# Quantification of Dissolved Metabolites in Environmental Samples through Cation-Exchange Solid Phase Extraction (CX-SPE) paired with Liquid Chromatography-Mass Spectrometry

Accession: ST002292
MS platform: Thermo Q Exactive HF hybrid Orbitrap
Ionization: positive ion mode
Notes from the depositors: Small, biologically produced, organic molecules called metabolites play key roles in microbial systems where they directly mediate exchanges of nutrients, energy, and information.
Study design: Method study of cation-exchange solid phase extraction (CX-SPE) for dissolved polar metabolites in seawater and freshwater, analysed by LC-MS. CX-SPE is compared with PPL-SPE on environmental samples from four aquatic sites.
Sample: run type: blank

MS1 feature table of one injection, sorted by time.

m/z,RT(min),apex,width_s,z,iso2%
67.030,4.82,1.9e4,29,-,-
227.311,4.82,1.8e4,21,-,-
371.327,4.82,1.8e4,8,-,-
158.118,4.82,1.7e4,15,-,-
401.207,4.82,1.5e4,9,-,-
331.186,4.82,1.5e4,7,-,-
132.056,4.83,2.5e4,21,-,-
384.156,4.83,2.1e4,30,-,-
89.060,4.83,2.0e4,12,-,-
141.139,4.83,1.9e4,28,-,-
485.180,4.85,2.4e4,30,-,-
121.076,4.85,1.9e4,16,-,-
261.160,4.85,1.8e4,10,-,-
147.055,4.85,1.8e4,8,-,-
82.053,4.85,1.7e4,12,-,-
182.118,4.85,1.6e4,11,-,-
84.058,4.85,1.6e4,7,-,-
126.077,4.86,2.8e4,27,-,-
464.993,4.86,2.0e4,21,-,-
717.127,4.86,1.8e4,10,-,-
234.185,4.86,1.8e4,29,-,-
163.087,4.86,1.6e4,22,-,-
302.139,4.86,1.5e4,11,-,-
251.991,4.88,5.9e4,230,-,-
272.092,4.88,4.8e4,25,-,-
663.453,4.88,2.3e4,24,-,-
105.074,4.88,2.1e4,40,-,-
294.134,4.88,1.9e4,23,-,-
120.056,4.88,1.8e4,11,-,-
439.211,4.88,1.7e4,17,-,-
412.992,4.90,2.6e4,36,-,-
218.211,4.90,1.9e4,32,-,-
532.439,4.90,1.8e4,8,-,-
164.107,4.90,1.7e4,15,-,-
315.218,4.90,1.4e4,8,-,-
722.509,4.91,3.5e4,65,-,-
358.234,4.91,2.4e4,35,-,-
256.264,4.91,2.3e4,9,-,-
152.118,4.91,2.0e4,6,-,-
140.071,4.91,2.0e4,117,-,-
103.956,4.91,1.8e4,12,-,-
406.056,4.91,1.8e4,16,-,-
226.122,4.93,2.9e4,32,-,-
170.118,4.93,2.2e4,37,-,-
493.327,4.93,2.2e4,29,-,-
318.300,4.93,2.0e4,25,-,-
416.215,4.93,1.8e4,23,-,-
568.127,4.93,1.6e4,4,-,-
298.176,4.94,2.9e4,76,-,-
398.265,4.94,2.2e4,14,-,-
128.071,4.94,2.2e4,24,-,-
94.053,4.94,2.1e4,59,-,-
241.003,4.94,1.4e4,7,-,-
289.139,4.94,1.4e4,7,-,-
104.107,4.96,2.3e4,24,-,-
111.081,4.96,1.7e4,8,-,-
178.986,4.97,2.5e4,71,-,-
226.211,4.99,2.0e4,13,-,-
277.154,4.99,1.6e4,6,-,-
108.045,4.99,1.5e4,7,-,-
289.248,4.99,1.5e4,7,-,-
288.144,5.00,2.4e4,45,-,-
258.243,5.00,1.9e4,39,-,-
138.969,5.00,1.5e4,8,-,-
329.171,5.02,2.4e4,38,-,-
209.128,5.02,2.1e4,23,-,-
581.123,5.02,1.7e4,8,-,-
131.082,5.02,1.5e4,9,-,-
316.175,5.04,2.7e4,25,-,-
181.112,5.04,2.4e4,19,-,-
399.347,5.04,2.3e4,15,-,-
113.060,5.04,2.2e4,37,-,-
308.197,5.04,2.0e4,38,-,-
110.097,5.04,1.9e4,19,-,-
461.138,5.04,1.9e4,7,-,-
245.113,5.04,1.8e4,20,-,-
200.164,5.04,1.7e4,7,-,-
141.139,5.04,1.5e4,8,-,-
294.134,5.04,1.4e4,6,-,-
403.234,5.05,2.9e4,177,-,-
404.078,5.05,2.5e4,14,-,-
177.113,5.05,1.9e4,13,-,-
406.056,5.05,1.8e4,5,-,-
593.198,5.05,1.7e4,8,-,-
292.014,5.07,6.1e4,320,-,-
531.144,5.07,3.8e4,21,-,-
126.077,5.07,2.8e4,9,-,-
370.186,5.07,2.2e4,21,-,-
246.134,5.07,2.1e4,23,-,-
158.118,5.07,1.6e4,14,-,-
121.076,5.07,1.6e4,9,-,-
89.060,5.07,1.6e4,8,-,-
141.102,5.07,1.6e4,12,-,-
154.097,5.08,2.6e4,46,-,-
261.160,5.08,2.1e4,7,-,-
207.124,5.08,1.8e4,10,-,-
121.029,5.10,2.6e4,258,-,-
97.042,5.10,1.8e4,12,-,-
209.013,5.10,1.7e4,8,-,-
148.993,5.11,3.9e4,19,-,-
244.118,5.11,1.9e4,8,-,-
251.985,5.11,1.9e4,37,-,-
167.154,5.11,1.7e4,9,-,-
100.087,5.11,1.7e4,6,-,-
427.108,5.13,2.4e4,16,-,-
126.077,5.14,3.0e4,9,-,-
304.175,5.14,1.4e4,6,-,-
154.086,5.16,2.4e4,11,-,-
240.142,5.16,2.3e4,24,-,-
362.900,5.16,2.1e4,13,-,-
573.987,5.16,2.1e4,5,-,-
127.050,5.16,2.0e4,9,-,-
391.190,5.16,2.0e4,12,-,-
283.165,5.16,1.8e4,29,-,-
88.022,5.16,1.8e4,29,-,-
536.165,5.16,1.7e4,11,-,-
136.971,5.16,1.5e4,7,-,-
223.977,5.17,6.1e4,319,-,-
123.941,5.17,4.4e4,10,-,-
277.922,5.17,3.7e4,14,-,-
335.029,5.17,3.3e4,20,-,-
680.480,5.17,3.1e4,45,-,-
700.097,5.17,2.9e4,16,-,-
424.598,5.17,2.7e4,18,-,-
383.400,5.17,2.3e4,5,-,-
198.112,5.17,2.3e4,33,-,-
430.019,5.17,2.3e4,21,-,-
741.230,5.17,2.2e4,9,-,-
220.169,5.17,1.9e4,25,-,-
273.147,5.17,1.9e4,13,-,-
225.123,5.17,1.7e4,7,-,-
149.060,5.17,1.6e4,6,-,-
192.945,5.19,7.0e4,17,-,-
146.081,5.19,5.8e4,20,-,-
489.010,5.19,5.1e4,19,-,-
323.175,5.19,3.3e4,7,-,-
313.143,5.19,3.1e4,228,-,-
189.066,5.19,2.2e4,14,-,-
310.310,5.19,1.9e4,9,-,-
343.295,5.21,6.0e4,34,-,-
487.654,5.21,5.1e4,18,-,-
425.178,5.21,4.6e4,50,-,-
394.234,5.21,4.0e4,36,-,-
297.160,5.21,3.1e4,154,-,-
572.631,5.21,2.7e4,14,-,-
382.109,5.21,2.7e4,12,-,-
420.006,5.21,2.4e4,18,-,-
297.192,5.21,2.4e4,19,-,-
217.107,5.21,2.3e4,28,-,-
371.229,5.21,2.3e4,31,-,-
109.102,5.21,2.2e4,36,-,-
397.398,5.21,2.1e4,17,-,-
198.149,5.21,2.1e4,38,-,-
289.176,5.21,2.0e4,42,-,-
134.090,5.21,2.0e4,9,-,-
256.264,5.21,1.9e4,10,-,-
218.211,5.21,1.9e4,38,-,-
399.347,5.21,1.8e4,7,-,-
163.123,5.21,1.7e4,7,-,-
118.111,5.21,1.6e4,6,-,-
115.050,5.21,1.4e4,9,-,-
158.081,5.22,2.4e4,65,-,-
138.969,5.22,2.4e4,9,-,-
392.191,5.22,2.2e4,13,-,-
384.978,5.22,2.1e4,7,-,-
150.091,5.22,2.1e4,39,-,-
234.185,5.22,2.0e4,51,-,-
530.644,5.22,2.0e4,13,-,-
663.453,5.22,2.0e4,27,-,-
342.217,5.22,1.9e4,6,-,-
302.138,5.22,1.9e4,14,-,-
385.197,5.22,1.7e4,17,-,-
182.118,5.22,1.7e4,11,-,-
136.102,5.22,1.6e4,5,-,-
147.055,5.22,1.5e4,6,-,-
261.160,5.24,2.6e4,44,-,-
407.050,5.24,2.6e4,27,-,-
445.667,5.24,1.8e4,11,-,-
137.082,5.24,1.5e4,7,-,-
181.102,5.25,6.2e4,15,-,-
161.096,5.25,2.5e4,121,-,-
436.342,5.25,2.2e4,15,-,-
281.150,5.25,2.0e4,50,-,-
144.081,5.25,2.0e4,12,-,-
164.093,5.25,1.9e4,27,-,-
86.097,5.25,1.9e4,7,-,-
280.170,5.27,2.3e4,34,-,-
406.056,5.27,2.1e4,7,-,-
89.060,5.27,1.6e4,13,-,-
166.086,5.28,5.7e4,18,-,-
120.081,5.30,5.2e4,21,-,-
136.076,5.30,2.5e4,60,-,-
383.133,5.30,2.3e4,13,-,-
352.321,5.30,1.9e4,11,-,-
340.122,5.30,1.8e4,19,-,-
445.383,5.31,4.9e4,227,-,-
82.053,5.31,1.9e4,80,-,-
286.201,5.31,1.8e4,10,-,-
179.118,5.33,2.6e4,172,-,-
506.039,5.33,2.4e4,46,-,-
91.042,5.33,2.1e4,42,-,-
216.124,5.33,2.1e4,9,-,-
189.020,5.33,2.1e4,51,-,-
464.992,5.33,2.0e4,9,-,-
328.202,5.33,1.8e4,15,-,-
717.127,5.33,1.8e4,7,-,-
406.189,5.33,1.6e4,10,-,-
355.102,5.35,2.5e4,42,-,-
251.055,5.35,2.1e4,29,-,-
227.183,5.35,2.1e4,58,-,-
164.107,5.35,2.1e4,19,-,-
288.144,5.35,1.9e4,12,-,-
210.185,5.35,1.8e4,32,-,-
370.233,5.35,1.6e4,10,-,-
193.159,5.35,1.6e4,20,-,-
401.207,5.35,1.5e4,12,-,-
127.125,5.36,3.0e4,16,-,-
150.091,5.36,2.2e4,14,-,-
177.113,5.36,2.0e4,32,-,-
132.056,5.36,2.0e4,86,-,-
493.327,5.36,2.0e4,25,-,-
149.060,5.36,1.9e4,22,-,-
67.030,5.36,1.9e4,37,-,-
255.207,5.36,1.8e4,44,-,-
95.050,5.36,1.6e4,7,-,-
151.092,5.38,4.4e4,21,-,-
484.058,5.38,3.0e4,113,-,-
244.264,5.38,2.6e4,114,-,-
366.211,5.38,2.5e4,14,-,-
235.913,5.38,2.2e4,9,-,-
318.300,5.38,1.9e4,18,-,-
416.021,5.38,1.8e4,12,-,-
165.139,5.38,1.7e4,14,-,-
352.047,5.38,1.5e4,6,-,-
100.040,5.39,2.4e4,19,-,-
371.229,5.39,2.2e4,24,-,-
184.170,5.39,2.0e4,43,-,-
163.087,5.39,2.0e4,13,-,-
167.154,5.39,1.8e4,7,-,-
308.197,5.39,1.7e4,9,-,-
316.321,5.39,1.6e4,8,-,-
228.215,5.39,1.4e4,8,-,-
220.133,5.41,2.3e4,163,-,-
134.097,5.43,1.7e4,14,-,-
114.066,5.46,3.2e4,45,-,-
126.077,5.46,3.0e4,16,-,-
144.927,5.46,2.9e4,79,-,-
179.064,5.46,2.3e4,55,-,-
240.142,5.46,2.1e4,29,-,-
163.123,5.46,1.7e4,9,-,-
289.249,5.46,1.7e4,19,-,-
422.202,5.46,1.7e4,19,-,-
147.092,5.46,1.7e4,6,-,-
226.211,5.46,1.6e4,28,-,-
113.060,5.46,1.6e4,15,-,-
191.129,5.46,1.5e4,7,-,-
116.107,5.47,7.0e4,31,-,-
257.165,5.47,4.2e4,263,-,-
153.066,5.47,2.0e4,37,-,-
445.667,5.47,1.9e4,6,-,-
226.053,5.47,1.7e4,7,-,-
371.327,5.47,1.5e4,7,-,-
180.113,5.47,1.4e4,19,-,-
294.134,5.49,1.7e4,29,-,-
167.082,5.49,1.6e4,7,-,-
230.118,5.49,1.5e4,14,-,-
170.097,5.49,1.2e4,7,-,-
550.709,5.50,3.5e4,23,-,-
141.113,5.50,1.9e4,33,-,-
136.994,5.50,1.9e4,12,-,-
412.992,5.50,1.7e4,7,-,-
152.071,5.50,1.6e4,6,-,-
352.047,5.50,1.3e4,4,-,-
304.175,5.50,1.3e4,5,-,-
113.084,5.52,1.7e4,38,-,-
109.101,5.52,1.6e4,7,-,-
443.032,5.52,1.4e4,9,-,-
138.969,5.54,1.9e4,17,-,-
227.304,5.55,1.9e4,43,-,-
695.144,5.55,1.7e4,9,-,-
430.020,5.57,1.9e4,6,-,-
111.081,5.57,1.8e4,9,-,-
151.012,5.57,1.6e4,8,-,-
251.223,5.57,1.6e4,22,-,-
144.081,5.57,1.5e4,14,-,-
369.102,5.58,2.3e4,28,-,-
370.233,5.58,1.8e4,8,-,-
256.263,5.58,1.7e4,8,-,-
108.056,5.58,1.6e4,16,-,-
452.321,5.60,1.8e4,9,-,-
181.033,5.60,1.7e4,29,-,-
167.154,5.60,1.7e4,8,-,-
358.234,5.60,1.6e4,25,-,-
410.183,5.60,1.6e4,7,-,-
252.939,5.60,1.5e4,7,-,-
243.149,5.61,5.6e4,259,-,-
391.190,5.61,2.3e4,26,-,-
245.113,5.61,1.9e4,27,-,-
536.165,5.61,1.9e4,9,-,-
385.197,5.61,1.6e4,8,-,-
82.066,5.61,1.6e4,22,-,-
202.108,5.61,1.5e4,12,-,-
188.128,5.61,1.5e4,12,-,-
242.285,5.61,1.4e4,10,-,-
214.180,5.61,1.3e4,9,-,-
208.170,5.63,2.5e4,260,-,-
281.150,5.63,2.2e4,19,-,-
261.121,5.63,1.8e4,28,-,-
89.060,5.63,1.8e4,12,-,-
127.050,5.65,1.9e4,35,-,-
524.216,5.65,1.7e4,9,-,-
226.053,5.66,1.6e4,7,-,-
136.971,5.66,1.5e4,24,-,-
84.058,5.66,1.5e4,9,-,-
412.992,5.68,2.1e4,14,-,-
280.170,5.69,2.2e4,34,-,-
156.138,5.69,1.6e4,5,-,-
147.092,5.69,1.5e4,10,-,-
316.175,5.71,1.5e4,26,-,-
308.197,5.72,2.3e4,24,-,-
475.143,5.74,2.3e4,9,-,-
436.342,5.74,1.8e4,28,-,-
277.155,5.74,1.6e4,7,-,-
512.504,5.76,2.8e4,25,-,-
318.300,5.76,2.5e4,33,-,-
493.327,5.76,1.9e4,20,-,-
121.076,5.76,1.7e4,12,-,-
211.107,5.76,1.7e4,8,-,-
410.183,5.76,1.7e4,8,-,-
434.039,5.76,1.6e4,24,-,-
452.322,5.76,1.5e4,9,-,-
381.109,5.76,1.4e4,8,-,-
132.066,5.77,2.5e4,60,-,-
245.981,5.77,2.1e4,10,-,-
246.134,5.77,1.7e4,26,-,-
110.080,5.79,1.8e4,17,-,-
136.050,5.79,1.5e4,9,-,-
105.034,5.80,1.8e4,33,-,-
273.089,5.80,1.6e4,7,-,-
215.103,5.82,2.2e4,44,-,-
314.179,5.82,2.1e4,21,-,-
216.067,5.82,1.7e4,15,-,-
230.118,5.82,1.6e4,9,-,-
103.956,5.82,1.4e4,9,-,-
289.248,5.83,1.3e4,8,-,-
370.233,5.85,1.9e4,8,-,-
61.068,5.85,1.5e4,13,-,-
181.109,5.85,1.5e4,18,-,-
421.233,5.90,3.1e4,124,-,-
398.265,5.90,2.1e4,16,-,-
137.082,5.90,1.8e4,8,-,-
84.058,5.90,1.8e4,14,-,-
255.207,5.90,1.7e4,12,-,-
385.197,5.90,1.5e4,7,-,-
235.913,5.91,2.0e4,26,-,-
218.211,5.91,2.0e4,42,-,-
198.112,5.91,1.8e4,26,-,-
232.062,5.91,1.7e4,9,-,-
240.233,5.91,1.7e4,11,-,-
316.321,5.91,1.6e4,19,-,-
506.039,5.91,1.5e4,9,-,-
210.185,5.91,1.5e4,7,-,-
126.077,5.93,3.6e4,44,-,-
134.097,5.93,2.7e4,20,-,-
139.098,5.93,2.5e4,230,-,-
288.144,5.93,2.1e4,26,-,-
146.118,5.93,2.1e4,38,-,-
256.264,5.93,2.0e4,24,-,-
108.045,5.93,1.9e4,12,-,-
105.070,5.93,1.6e4,8,-,-
150.128,5.93,1.6e4,12,-,-
67.030,5.93,1.5e4,8,-,-
96.056,5.94,6.7e4,13,-,-
120.056,5.94,4.1e4,14,-,-
352.047,5.94,2.5e4,15,-,-
151.032,5.94,2.4e4,172,-,-
148.112,5.94,2.3e4,81,-,-
108.081,5.96,2.1e4,69,-,-
149.060,5.96,1.7e4,25,-,-
398.125,5.98,3.4e4,275,-,-
165.139,5.98,2.0e4,9,-,-
304.176,5.98,1.6e4,11,-,-
153.077,5.99,2.5e4,183,-,-
70.041,5.99,1.9e4,11,-,-
111.075,5.99,1.8e4,6,-,-
101.108,6.01,2.2e4,104,-,-
106.065,6.01,2.2e4,18,-,-
140.959,6.01,2.0e4,21,-,-
246.243,6.02,4.3e4,431,-,-
340.123,6.02,2.9e4,35,-,-
358.162,6.02,2.8e4,281,-,-
399.347,6.02,2.5e4,77,-,-
141.102,6.02,1.9e4,39,-,-
212.164,6.02,1.9e4,25,-,-
416.215,6.02,1.8e4,18,-,-
251.223,6.02,1.7e4,10,-,-
82.945,6.04,2.0e4,72,-,-
141.066,6.05,3.1e4,66,-,-
141.074,6.05,2.1e4,20,-,-
180.113,6.05,2.0e4,69,-,-
